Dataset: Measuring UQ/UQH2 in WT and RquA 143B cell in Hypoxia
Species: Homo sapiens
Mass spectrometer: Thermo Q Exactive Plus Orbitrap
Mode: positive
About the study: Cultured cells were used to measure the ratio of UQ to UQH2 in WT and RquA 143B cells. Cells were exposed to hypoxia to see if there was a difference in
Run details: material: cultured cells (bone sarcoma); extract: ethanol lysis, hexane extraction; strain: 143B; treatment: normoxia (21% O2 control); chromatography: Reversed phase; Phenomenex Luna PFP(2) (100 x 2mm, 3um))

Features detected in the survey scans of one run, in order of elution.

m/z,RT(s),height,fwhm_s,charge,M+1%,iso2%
799.641,257,8.0e4,10,-,-,-
631.514,257,1.0e5,1,-,-,-
670.465,257,7.9e4,1,1,49,-
603.965,257,5.8e4,8,2,40,-
661.506,258,1.3e5,6,2,86,-
632.486,258,1.0e5,3,-,-,-
755.556,258,4.7e4,3,-,-,-
756.541,258,4.6e4,2,-,-,-
665.432,258,1.7e5,1,1,50,10
682.454,258,1.2e5,2,1,42,-
739.523,258,5.3e4,1,-,-,-
727.516,258,5.2e4,1,-,-,-
955.730,258,4.6e4,5,-,-,-
990.665,258,9.4e4,1,1,66,29
764.505,258,7.0e4,1,-,-,-
708.572,258,6.8e4,1,-,-,-
994.716,258,6.3e4,7,-,-,-
756.634,258,5.4e4,2,1,48,-
698.450,258,5.4e4,1,-,-,-
710.487,258,4.2e4,2,-,-,-
720.049,258,1.0e5,6,-,-,-
681.414,258,4.7e4,1,-,-,-
813.591,259,1.9e5,1,-,-,-
973.739,259,1.4e5,6,-,-,-
647.421,259,1.1e5,2,1,47,9
730.568,259,6.4e4,3,1,43,-
629.543,259,4.0e4,2,-,-,-
954.723,259,8.4e4,5,1,52,31
642.659,259,7.5e4,9,-,-,-
664.451,259,4.2e4,6,-,-,-
783.576,259,1.0e5,2,-,-,-
633.502,259,7.9e4,4,1,32,-
629.638,259,1.2e5,3,-,-,-
791.653,259,8.9e4,2,-,-,-
756.551,259,5.6e4,1,-,-,-
764.636,259,5.5e4,4,-,-,-
814.628,259,1.2e5,4,-,-,-
943.623,259,4.5e4,3,-,-,-
695.444,259,1.7e5,2,-,-,-
712.456,259,1.1e5,1,-,-,-
